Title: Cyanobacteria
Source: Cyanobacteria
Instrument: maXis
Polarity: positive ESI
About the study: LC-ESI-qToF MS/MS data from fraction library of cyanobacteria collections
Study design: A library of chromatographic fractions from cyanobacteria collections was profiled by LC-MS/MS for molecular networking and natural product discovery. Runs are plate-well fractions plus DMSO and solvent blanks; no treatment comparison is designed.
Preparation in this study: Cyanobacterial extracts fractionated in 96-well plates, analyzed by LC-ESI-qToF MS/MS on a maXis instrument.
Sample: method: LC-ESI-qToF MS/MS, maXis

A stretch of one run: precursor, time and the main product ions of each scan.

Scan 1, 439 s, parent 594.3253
138.053 (59)  222.071 (58)  223.090 (80)  241.107 (85)  295.116 (109)  336.144 (65)  338.159 (549)  339.163 (108)  422.180 (999)  423.184 (292)
440.195 (175)  455.175 (121)  478.205 (234)  594.326 (556)

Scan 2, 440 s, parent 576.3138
176.068 (49)  222.074 (51)  241.105 (174)  295.114 (59)  338.162 (112)  339.166 (99)  376.210 (55)  394.186 (57)  426.209 (47)  427.212 (75)
428.221 (52)  539.328 (53)  573.359 (47)  576.315 (999)

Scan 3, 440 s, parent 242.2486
55.915 (53)  131.074 (62)  145.028 (55)  185.987 (72)  194.058 (69)  195.141 (58)  221.017 (55)  227.046 (72)  227.088 (53)  242.248 (999)

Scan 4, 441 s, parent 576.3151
241.105 (55)  250.108 (14)  279.164 (13)  295.116 (30)  336.143 (25)  338.159 (92)  339.161 (25)  376.208 (14)  392.168 (17)  422.182 (22)
427.216 (20)  539.341 (26)  540.341 (12)  576.316 (999)

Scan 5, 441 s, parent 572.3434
176.068 (252)  241.105 (443)  295.118 (328)  316.178 (185)  336.145 (171)  338.157 (999)  376.212 (143)  392.166 (193)  426.214 (885)  427.214 (318)
538.340 (440)  539.335 (196)  554.337 (297)  570.296 (130)

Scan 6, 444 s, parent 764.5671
221.114 (50)  232.116 (57)  246.124 (51)  351.295 (57)  355.283 (999)  356.283 (203)  369.299 (294)  370.301 (57)  372.256 (85)  373.259 (62)
377.155 (53)  422.172 (51)  432.270 (155)  433.271 (55)

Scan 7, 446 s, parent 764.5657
286.042 (40)  301.232 (37)  355.281 (999)  356.286 (161)  357.285 (67)  358.286 (39)  369.297 (125)  372.248 (96)  373.248 (74)  376.262 (41)
422.179 (43)  432.272 (117)  433.279 (68)  434.278 (48)

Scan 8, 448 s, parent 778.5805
198.138 (58)  354.098 (49)  355.281 (58)  361.355 (45)  369.297 (999)  369.351 (72)  370.301 (210)  371.299 (52)  372.250 (124)  388.266 (48)
432.269 (226)  434.284 (52)  580.348 (46)  776.474 (75)

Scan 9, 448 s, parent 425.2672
131.083 (54)  135.122 (59)  138.058 (68)  150.096 (54)  185.128 (50)  187.061 (60)  189.163 (60)  197.140 (74)  315.182 (105)  355.275 (56)
367.202 (55)  422.170 (81)  423.184 (88)  425.267 (999)

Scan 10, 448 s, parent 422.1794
195.066 (310)  201.167 (293)  219.171 (281)  223.140 (264)  271.207 (270)  277.130 (299)  311.232 (270)  313.270 (270)  333.181 (276)  351.198 (356)
351.291 (264)  373.262 (299)  420.281 (287)  422.175 (999)

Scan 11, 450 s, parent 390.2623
87.091 (65)  166.081 (64)  191.106 (73)  195.120 (121)  267.137 (81)  279.146 (78)  286.163 (65)  311.256 (248)  312.260 (90)  316.176 (68)
322.182 (67)  372.222 (70)  388.258 (68)  390.262 (999)

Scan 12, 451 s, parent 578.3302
105.068 (44)  241.106 (73)  295.112 (144)  336.144 (43)  338.158 (203)  339.161 (51)  378.237 (57)  380.140 (41)  422.176 (49)  560.323 (125)
575.406 (93)  576.320 (168)  576.421 (109)  578.330 (999)
